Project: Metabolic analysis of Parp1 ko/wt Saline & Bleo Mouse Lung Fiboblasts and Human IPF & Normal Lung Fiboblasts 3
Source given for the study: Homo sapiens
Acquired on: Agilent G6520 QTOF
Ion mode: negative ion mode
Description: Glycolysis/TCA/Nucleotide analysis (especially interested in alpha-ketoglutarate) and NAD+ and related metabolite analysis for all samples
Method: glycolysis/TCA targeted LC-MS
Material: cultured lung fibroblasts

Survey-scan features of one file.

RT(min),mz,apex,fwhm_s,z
30.41,292.890,5.0e2,16,-
30.41,250.040,4.9e2,22,-
30.43,209.933,9.3e2,132,-
30.43,417.076,7.1e2,6,-
30.43,364.887,5.1e2,5,-
30.43,882.017,4.7e2,31,-
30.45,1046.008,7.6e2,103,-
30.45,715.980,4.7e2,7,-
30.46,435.085,9.2e2,8,-
30.46,265.146,7.9e2,14,-
30.46,351.218,4.7e2,55,-
30.48,151.054,6.4e2,9,-
30.48,225.078,5.8e2,19,-
30.50,263.053,8.6e2,14,-
30.50,314.908,6.3e2,6,-
30.50,279.233,5.7e2,20,-
30.50,303.229,5.2e2,15,-
30.51,299.000,9.1e2,30,-
30.51,1034.990,8.7e2,21,-
30.51,269.247,6.7e2,9,-
30.51,1063.019,4.7e2,34,-
30.53,257.925,5.5e2,12,-
30.53,388.821,5.0e2,21,-
30.55,177.036,7.6e2,5,-
30.55,345.092,5.1e2,7,-
30.56,757.980,6.2e2,50,-
30.58,325.018,8.2e2,51,-
30.58,332.915,7.8e2,69,-
30.58,481.966,4.7e2,12,-
30.59,968.995,6.8e2,13,-
30.59,233.922,6.0e2,28,-
30.59,339.026,5.1e2,29,-
30.61,305.019,8.5e2,70,-
30.61,177.039,8.3e2,26,-
30.61,274.052,7.7e2,10,-
30.61,174.988,7.5e2,7,-
30.61,316.060,5.2e2,21,-
30.61,249.971,4.8e2,10,-
30.61,416.091,4.6e2,5,-
30.61,331.917,4.6e2,10,-
30.63,199.169,8.2e2,104,-
30.63,176.990,7.2e2,6,-
30.63,181.006,5.3e2,12,-
30.64,185.150,4.7e2,12,-
30.66,288.908,1.1e3,87,-
30.66,209.067,7.7e2,46,-
30.66,608.103,6.1e2,35,-
30.68,173.959,7.7e2,14,-
30.68,209.071,7.2e2,12,-
30.68,257.924,6.1e2,17,-
30.68,211.063,5.6e2,16,-
30.68,171.100,5.6e2,16,-
30.69,250.036,6.2e2,19,-
30.69,286.101,5.1e2,13,-
30.73,211.067,4.8e2,7,-
30.74,130.086,9.8e2,13,-
30.74,299.002,6.5e2,11,-
30.74,269.245,6.2e2,6,-
30.74,1036.064,4.8e2,17,-
30.76,271.156,6.9e2,117,-
30.76,223.020,5.3e2,11,-
30.78,336.894,8.0e2,6,-
30.78,1005.006,4.6e2,24,-
30.79,312.905,1.0e3,17,-
30.81,262.064,5.9e2,5,-
30.81,312.171,4.9e2,25,-
30.81,1006.978,4.8e2,38,-
30.81,347.011,4.8e2,9,-
30.81,481.963,4.6e2,9,-
30.81,909.055,4.5e2,13,-
30.83,314.907,6.0e2,14,-
30.84,174.988,6.7e2,17,-
30.84,593.977,5.5e2,22,-
30.84,234.920,5.3e2,19,-
30.84,272.881,5.1e2,5,-
30.84,305.246,5.0e2,41,-
30.84,259.916,4.7e2,8,-
30.86,968.991,7.4e2,19,-
30.86,356.991,4.8e2,21,-
30.89,303.230,6.0e2,21,-
30.91,274.053,6.7e2,22,-
30.91,715.973,6.3e2,57,-
30.91,269.250,5.6e2,9,-
30.93,293.175,9.9e2,12,-
30.93,271.086,7.2e2,40,-
30.93,181.007,6.9e2,8,-
30.93,249.975,6.9e2,18,-
30.93,176.990,6.8e2,7,-
30.94,269.246,6.5e2,20,-
30.94,694.958,4.9e2,12,-
30.98,336.895,8.4e2,14,-
30.98,279.233,5.8e2,27,-
30.99,271.084,7.4e2,54,-
30.99,715.968,5.7e2,15,-
31.01,136.891,6.9e2,41,-
31.01,828.989,6.0e2,78,-
31.01,223.017,5.1e2,13,-
31.03,265.149,7.0e2,25,-
31.03,173.957,6.7e2,39,-
31.04,171.101,8.8e2,12,-
